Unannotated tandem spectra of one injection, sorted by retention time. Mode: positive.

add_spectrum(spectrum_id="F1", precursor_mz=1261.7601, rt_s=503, moz=[138.0540,144.0652,168.0648,186.0753,187.0791,204.0860,205.0896,366.1390,367.1425,368.1456,554.5126,572.5237], rel=[2,4,4,26,2,52,5,100,12,3,3,8])

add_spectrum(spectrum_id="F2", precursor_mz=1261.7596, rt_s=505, moz=[126.0534,138.0546,144.0655,168.0657,186.0755,187.0781,204.0860,205.0888,366.1396,367.1424,368.1429,554.5132,572.5245,573.5279], rel=[4,3,4,3,33,3,64,6,100,15,2,3,7,2])

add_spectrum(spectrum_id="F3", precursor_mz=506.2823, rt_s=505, moz=[195.1046,196.1137,197.1176,198.1213,210.1259,211.1339,212.1364,362.7062,496.2692,497.2717], rel=[4,6,34,7,20,100,18,2,14,7])

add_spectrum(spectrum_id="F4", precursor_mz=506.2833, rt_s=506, moz=[95.0861,195.1042,196.1104,197.1180,198.1215,210.1255,211.1332,212.1360,283.1581,353.7082,495.2632,496.2724,497.2682,498.2836], rel=[3,5,10,30,7,16,100,18,2,2,2,11,4,2])

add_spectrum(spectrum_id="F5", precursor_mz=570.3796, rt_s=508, moz=[196.1122,197.1172,198.1233,210.1283,211.1335,212.1368,263.1856,555.3613,570.3784], rel=[5,52,5,10,100,17,3,3,27])

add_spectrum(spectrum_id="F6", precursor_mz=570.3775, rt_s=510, moz=[84.0825,107.0836,111.0414,123.1123,125.1327,133.0987,137.1313,142.0782,159.1130,162.9073,165.9007,187.1455,196.1132,197.1167,198.1252,198.1545,210.1268,211.1338,212.1387,235.1290,243.9036,267.0834,291.0965,317.2334,365.7181,397.9457,425.9919,428.0439,458.7412,496.3658,501.6640,567.6495,570.3776], rel=[3,2,2,2,2,3,2,3,2,3,2,2,7,47,3,2,15,100,8,3,3,2,2,2,2,2,2,2,2,2,2,2,31])

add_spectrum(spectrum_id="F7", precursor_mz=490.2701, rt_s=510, moz=[137.0786,149.0246,175.1540,179.1076,194.0923,195.0988,196.1117,197.1169,198.1197,199.1282,210.1270,211.1330,212.1361,214.1187,259.9706,307.1090,314.1811,339.6828,340.1504,346.6924,347.2005,347.7034,398.1606,422.2292,426.6991,464.2515,481.2546,482.2551,483.2525], rel=[2,2,2,3,2,10,15,56,12,2,6,100,10,3,3,2,3,2,3,14,5,2,6,7,2,2,10,59,14])

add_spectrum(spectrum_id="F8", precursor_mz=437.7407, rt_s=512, moz=[195.1010,196.1096,207.0992,210.1268,211.1331,212.1366,234.0908,235.0970,236.1017,237.1094,380.1482], rel=[2,2,2,8,100,18,4,53,10,5,4])

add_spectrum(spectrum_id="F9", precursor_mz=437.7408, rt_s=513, moz=[196.1107,207.1032,210.1281,211.1334,212.1369,234.0898,235.0969,236.1014,237.1110,380.1530], rel=[2,4,10,100,15,6,55,6,3,2])

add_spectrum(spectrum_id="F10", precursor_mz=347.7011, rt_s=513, moz=[146.0650,165.0689,180.0803,182.0927,183.1014,185.1158,195.1031,196.1118,197.1177,198.1210,210.1271,211.1330,212.1416,213.1169,239.1177,314.1759,327.1917], rel=[2,3,2,3,3,2,5,25,100,16,20,68,10,2,3,3,3])

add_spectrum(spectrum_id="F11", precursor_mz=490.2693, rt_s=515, moz=[109.1031,133.1033,162.9121,173.0969,177.0264,181.0801,191.0217,191.1119,196.1115,197.1186,197.1784,198.1201,213.1676,214.1262,221.1186,225.9724,230.1177,231.2050,235.1341,246.8910,258.8549,289.1608,346.1917,355.0716,362.1662,363.8304,366.6741,386.2186,387.7361,396.1868,412.7345,421.0183,436.2496,436.3033], rel=[3,3,3,3,3,4,3,3,9,100,3,19,3,4,7,2,3,3,4,2,3,2,4,2,3,2,3,4,3,3,2,3,9,4])

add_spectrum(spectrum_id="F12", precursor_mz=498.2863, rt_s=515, moz=[131.0822,143.0846,149.1304,150.0922,163.1126,164.1085,177.1623,181.0515,184.8815,192.1041,193.1072,198.1146,203.0148,210.1264,211.1331,212.1361,212.2142,235.0959,266.1600,273.1715,278.9734,313.0389,335.2112,336.2148,337.2153,343.1809,356.1905,357.1788,387.7588,412.1855,423.2202,438.2589,439.2696,443.7599,451.4351,496.2663], rel=[3,3,2,3,2,3,2,2,3,4,3,2,2,21,100,12,3,5,2,6,3,3,31,8,3,3,3,3,2,2,3,6,12,3,3,3])

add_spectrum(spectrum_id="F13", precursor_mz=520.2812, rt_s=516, moz=[210.1247,211.1331,212.1350,243.2062,350.3827], rel=[12,100,17,2,3])

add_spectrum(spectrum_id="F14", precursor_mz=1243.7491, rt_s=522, moz=[138.0537,144.0668,168.0640,186.0761,187.0790,204.0870,205.0904,366.1395,367.1415,518.5003,536.5046,1225.7390], rel=[4,2,5,25,3,49,4,100,15,2,8,3])

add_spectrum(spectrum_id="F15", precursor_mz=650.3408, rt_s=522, moz=[84.0472,126.0547,127.0374,138.0531,139.0574,143.0824,144.0642,168.0651,186.0759,199.9869,200.9918,204.0877,236.9854,238.9849,252.2650,254.9979,260.0081,264.2682,265.2740,279.0016,280.0072,280.9970,293.0114,297.0133,302.0146,304.0154,314.9989,322.0153,323.0131,337.1011,366.1360,381.0336,383.0299,422.0620,506.4844,518.5000], rel=[9,17,11,26,10,6,47,17,77,9,23,46,11,6,11,6,29,100,14,68,12,20,7,19,10,7,6,6,9,8,31,12,9,14,11,10])

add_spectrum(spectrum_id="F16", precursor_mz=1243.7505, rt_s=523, moz=[126.0546,138.0550,144.0647,168.0653,186.0759,187.0787,204.0864,205.0894,264.2688,366.1393,367.1439,368.1448,518.4942,536.5034], rel=[4,4,3,4,29,3,58,7,4,100,13,2,4,7])

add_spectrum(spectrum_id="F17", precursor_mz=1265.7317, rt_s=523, moz=[138.0498,270.1486,366.1398,459.2894,564.3411,586.1241,604.5184,617.1642,663.8673,700.5196,733.3820,744.6492,808.5819,897.0002,951.0684,966.1511,1022.5330,1066.5444,1228.5212,1265.7297], rel=[3,5,6,3,3,3,4,3,4,3,3,3,4,3,3,3,3,4,4,100])

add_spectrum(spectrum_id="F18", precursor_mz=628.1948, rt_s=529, moz=[167.0555,168.0556,223.0637,224.0630,225.0426,226.0404,227.0280,266.9971,267.9976,268.9812,281.0519,285.0100,286.0126,287.0085,297.0853,299.0619,300.0634,301.0588,303.0194,341.0144,342.0182,344.9865,355.0695,356.0697,357.0680,359.0298,360.0307,361.0258,371.1001,372.1010,373.0813,374.0808,375.0794,429.0890,431.0927,625.4438], rel=[8,2,36,8,40,9,4,6,3,6,17,29,12,7,6,54,9,9,22,7,3,2,100,32,16,28,9,4,13,5,8,4,2,9,3,6])

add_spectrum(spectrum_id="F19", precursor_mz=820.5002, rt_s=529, moz=[221.1158,235.1335,349.2395,417.2614,433.2609,434.2596,435.2725,514.3276,515.3376,516.3428,529.3173,532.3433,533.3477,534.3511,535.3558,634.3734,720.4128,802.4885,803.4863,820.5004], rel=[3,5,3,4,5,2,2,3,11,4,3,9,100,42,13,5,3,6,3,19])

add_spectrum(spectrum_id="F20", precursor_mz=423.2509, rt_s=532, moz=[130.9985,143.0009,144.9975,145.0146,148.9641,153.0200,157.0159,157.0312,158.0090,158.9963,163.0262,167.0355,170.9967,173.0118,174.9894,177.0042,178.9983,181.0555,185.0100,187.0049,187.0249,189.0057,191.0004,195.0672,199.0038,199.0277,203.0201,205.0241,209.0818,227.0582,235.0970,237.1095,359.2080,361.2072,377.2221,395.2266], rel=[9,21,9,17,19,16,12,10,9,14,11,19,38,24,100,45,14,20,23,18,25,84,24,25,10,23,38,9,14,9,13,12,10,11,10,11])

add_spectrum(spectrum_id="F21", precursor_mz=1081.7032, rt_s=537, moz=[126.0532,138.0560,144.0668,168.0668,186.0756,187.0724,204.0860,205.0900,264.2672,265.2693,282.2796,366.1413,506.4961,518.4913,519.4932,520.5082,528.1972,536.5020,537.5043,538.5186,698.5540,860.6047,1063.6847,1064.6919], rel=[2,7,6,3,17,3,100,8,15,3,2,12,4,15,5,2,3,44,13,3,3,7,5,4])

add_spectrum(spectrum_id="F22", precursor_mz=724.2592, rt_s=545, moz=[101.0704,279.1204,627.1693,629.1670,630.1688,667.2023,668.1995,683.2299,684.2358,685.2328,686.2351,687.2305,703.2393], rel=[7,2,3,3,2,8,3,100,36,44,13,3,2])

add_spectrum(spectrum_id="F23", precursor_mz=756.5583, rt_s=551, moz=[102.0722,185.1270,190.9036,211.1299,221.1502,225.1709,243.1845,261.1473,290.9276,293.9286,299.1373,324.1273,448.3647,492.4667,502.3415,503.3309,594.5199,596.3205,610.8535,646.1492,656.4218,737.6532,756.5596], rel=[1,1,1,1,1,1,1,1,1,1,1,1,1,1,1,1,1,1,1,1,1,1,100])

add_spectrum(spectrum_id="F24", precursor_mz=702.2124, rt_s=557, moz=[167.0540,184.0740,222.0859,223.0621,224.0637,225.0441,226.0421,239.0938,266.9980,268.9810,281.0498,282.0482,285.0087,286.0090,287.0066,297.0811,299.0620,300.0613,301.0611,303.0171,304.0248,341.0148,355.0694,356.0703,357.0685,359.0267,360.0297,361.0230,362.0236,371.1032,372.1038,373.0837,375.0772,429.0913,430.0921,431.0862], rel=[14,10,5,54,11,30,5,6,8,11,14,6,22,5,5,11,75,20,6,17,6,9,100,29,18,71,9,9,6,31,9,12,6,27,13,5])

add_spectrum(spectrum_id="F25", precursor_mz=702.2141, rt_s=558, moz=[167.0550,184.0769,223.0636,224.0653,225.0441,226.0435,239.0972,266.9989,281.0502,282.0455,285.0098,286.0117,287.0088,297.0854,298.0742,299.0621,300.0618,301.0586,303.0157,305.0180,341.0174,342.0164,355.0693,356.0707,357.0684,359.0281,360.0305,361.0332,371.1010,372.0955,373.0824,374.0784,429.0864,430.0895,431.0850,446.1167], rel=[15,3,36,9,26,8,4,7,11,4,21,6,5,3,4,47,15,4,16,4,13,4,100,31,15,41,9,9,17,7,14,4,20,7,6,8])

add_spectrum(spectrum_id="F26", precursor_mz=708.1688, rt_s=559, moz=[167.0543,211.1352,223.0611,225.0452,225.0613,226.0501,227.0407,236.9742,241.0966,251.0900,254.0917,286.0214,300.0625,301.0602,302.0584,323.9254,333.2752,342.0145,343.0284,343.1158,355.0673,356.0777,357.0661,358.0633,359.0555,361.0233,363.0287,371.1051,373.0906,375.0730,412.3150,431.0871,434.0850,450.2842,622.0209,708.1725], rel=[12,6,11,12,20,8,7,7,8,8,6,7,9,11,8,6,7,10,13,8,20,14,15,15,8,18,7,11,7,9,7,12,10,7,9,100])

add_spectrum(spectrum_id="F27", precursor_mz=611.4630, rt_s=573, moz=[125.0851,147.1130,149.0839,160.1202,161.1311,162.9036,174.0208,190.0554,195.0973,200.9176,201.1674,213.9050,229.1677,245.1838,247.1281,252.0760,253.2031,261.9462,300.0638,301.0525,325.2609,329.3214,332.2320,335.2835,350.2063,355.1924,495.3235,520.5084,594.4437,609.4401,611.4601], rel=[6,6,8,8,7,8,5,6,6,7,8,7,6,8,16,6,7,6,6,10,7,9,11,8,6,5,6,6,6,5,100])

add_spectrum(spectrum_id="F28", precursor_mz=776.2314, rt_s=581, moz=[167.0560,223.0654,224.0641,225.0434,226.0487,239.0926,281.0511,282.0538,285.0097,287.0098,297.0831,298.0788,299.0614,300.0633,301.0588,303.0168,341.0237,343.0083,355.0706,356.0708,357.0696,358.0670,359.0287,360.0277,361.0333,371.1009,372.1032,373.0948,374.0766,415.0360,429.0881,430.0863,431.0913,445.1175,446.1221,503.1075], rel=[11,30,8,15,3,3,11,3,24,3,14,6,67,15,7,4,10,3,100,41,15,4,40,17,4,33,9,10,10,6,19,7,5,6,3,7])

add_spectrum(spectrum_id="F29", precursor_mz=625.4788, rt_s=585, moz=[289.9442,331.9537,332.2328,393.9763,413.9813,455.9908,475.9920,477.9909,540.0076,541.0101,558.0161,622.0292,623.0323,623.4694,625.4800], rel=[2,2,3,3,4,2,5,4,13,5,5,100,42,2,6])

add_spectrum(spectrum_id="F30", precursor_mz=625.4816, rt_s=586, moz=[331.9544,332.2303,393.9650,413.9769,415.9684,455.9849,476.0001,477.9905,540.0061,541.0067,558.0203,559.0234,622.0294,623.0320,623.4659,625.4813], rel=[3,3,3,3,3,5,2,8,13,5,7,2,100,52,2,8])

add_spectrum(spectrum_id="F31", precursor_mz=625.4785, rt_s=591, moz=[231.1351,330.2152,331.9578,332.2312,351.9583,393.9654,413.9815,414.9814,415.9739,455.9915,475.9873,477.9927,540.0056,541.0112,558.0247,559.0212,622.0302,623.0329,623.4632,625.4811], rel=[2,11,2,4,2,3,3,2,3,4,3,5,16,7,3,3,100,42,13,20])

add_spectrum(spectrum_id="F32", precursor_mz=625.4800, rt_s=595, moz=[289.9442,330.2153,331.2198,331.9516,332.2346,332.9399,351.9599,393.9682,395.9630,413.9805,455.9848,457.9793,475.9956,477.9860,478.9865,540.0060,541.0101,558.0148,622.0303,623.0307,623.4637,625.4814], rel=[3,7,3,2,4,2,3,3,2,3,3,2,7,8,3,14,8,5,100,50,13,29])

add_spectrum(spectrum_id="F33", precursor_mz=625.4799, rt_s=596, moz=[330.2155,331.2180,332.2307,393.9728,413.9756,455.9930,475.9904,477.9878,540.0041,541.0173,558.0165,559.0315,622.0291,623.0304,623.4641,625.4808], rel=[9,5,4,4,3,3,3,7,14,4,4,2,100,43,8,23])

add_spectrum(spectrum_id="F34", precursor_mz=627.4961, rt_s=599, moz=[109.0654,121.0929,177.1269,184.8888,189.1257,192.1422,209.1132,209.1564,219.1392,220.1417,221.1102,223.0614,228.1811,233.1531,249.1491,259.2013,260.2010,261.1448,263.1565,285.0148,299.1957,303.1919,303.9327,325.3092,331.2137,332.2309,333.2365,334.2474,355.0703,360.0486,364.2223,366.2367,624.0421,624.4648,625.4803,627.4969], rel=[3,3,4,3,10,3,3,3,9,5,4,4,3,7,3,5,3,3,4,3,3,4,3,3,5,11,4,16,4,3,3,5,12,5,97,100])

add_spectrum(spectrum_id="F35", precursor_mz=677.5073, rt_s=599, moz=[80.9464,119.0498,120.1013,128.0248,142.9448,159.1148,182.8922,187.1524,197.1217,219.1744,233.1522,234.9607,242.0775,273.1132,284.8148,318.2243,341.0560,348.2542,349.2508,354.9950,373.2737,384.2771,404.0837,417.2808,418.2681,435.2843,436.2892,573.4780,590.4797,591.4766,591.5613,659.4768,660.5021,674.5465,675.4965,677.5104], rel=[2,2,2,4,4,3,2,3,2,2,3,2,2,2,2,2,2,5,2,3,4,3,2,4,2,12,5,3,16,3,2,6,4,2,5,100])

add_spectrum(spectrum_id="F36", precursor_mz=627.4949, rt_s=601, moz=[175.1061,182.1252,194.1294,217.1569,219.1341,223.0645,231.1732,233.1507,234.1654,249.1471,249.1948,259.1701,261.2132,262.1511,263.1583,265.1238,277.1467,285.2604,289.1756,289.2199,300.0662,303.2066,304.2361,317.2357,332.2337,333.2338,334.2475,335.2448,348.2293,355.0661,364.2221,624.0374,624.4632,625.0304,625.4785,627.4969], rel=[2,2,2,4,8,2,4,4,2,2,2,2,3,2,4,2,2,2,4,2,2,2,2,2,15,4,6,2,2,2,5,4,3,3,68,100])

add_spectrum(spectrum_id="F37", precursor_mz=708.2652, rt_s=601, moz=[122.1036,333.0653,435.1234,611.1722,651.2000,652.2150,653.2086,654.2084,667.2398,668.2422,668.7438,669.2336,670.2413,671.2206,685.2520,687.2472,688.2576,708.2574], rel=[2,2,2,2,8,4,6,4,100,46,3,49,11,5,6,4,3,3])

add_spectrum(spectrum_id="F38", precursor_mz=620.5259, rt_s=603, moz=[149.1313,175.1453,181.1239,219.2033,248.9773,274.9307,284.8144,287.9582,289.9428,290.9282,293.2451,311.9471,331.9504,333.9532,351.9607,352.9495,353.9550,373.9555,387.3011,393.9709,403.3506,404.3560,413.9785,415.9692,455.9886,457.3636,475.9923,477.0053,477.9890,478.9729,489.3907,490.4006,540.0066,541.0066,558.0146,559.0158], rel=[7,4,4,3,4,5,5,4,4,5,8,3,14,3,8,5,5,5,3,15,4,3,13,13,18,4,16,3,24,4,11,4,100,8,21,4])

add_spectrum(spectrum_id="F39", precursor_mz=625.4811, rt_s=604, moz=[165.0869,189.1250,195.0979,219.1346,233.1509,234.1562,247.9309,261.1459,261.2221,267.9439,275.1655,330.2194,332.2321,333.2339,334.2432,347.2171,364.2214,393.9664,413.9720,415.9751,455.9816,456.9919,475.9936,477.9852,478.9921,540.0088,541.0057,558.0126,559.0182,622.0292,623.0303,623.4612,625.4798], rel=[3,7,3,7,15,2,3,6,2,3,3,4,13,5,2,2,3,3,3,3,3,2,7,7,2,18,5,3,3,96,42,7,100])

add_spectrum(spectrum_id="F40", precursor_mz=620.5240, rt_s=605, moz=[121.1009,135.1166,195.1431,223.1641,254.9178,277.2184,289.9416,290.9250,291.2319,291.9378,293.2468,294.2504,305.2410,329.9563,331.9539,333.9483,351.9583,391.9709,393.9745,395.9638,403.3582,413.9761,414.9645,415.9768,416.9596,455.9892,457.3678,475.9918,477.9919,478.9920,489.3940,490.3958,540.0044,540.0760,541.0103,558.0211], rel=[6,5,5,6,5,7,10,5,5,5,16,5,5,7,15,6,9,5,22,8,15,13,5,17,6,17,7,25,40,5,24,10,100,5,9,34])

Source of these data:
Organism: Mus musculus
MS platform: impact
Run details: material: caecum tissue; extract: methanol-water (1:1); health: healthy; method: C18 RP-UHPLC, Bruker Maxis Impact, positive ESI
Study: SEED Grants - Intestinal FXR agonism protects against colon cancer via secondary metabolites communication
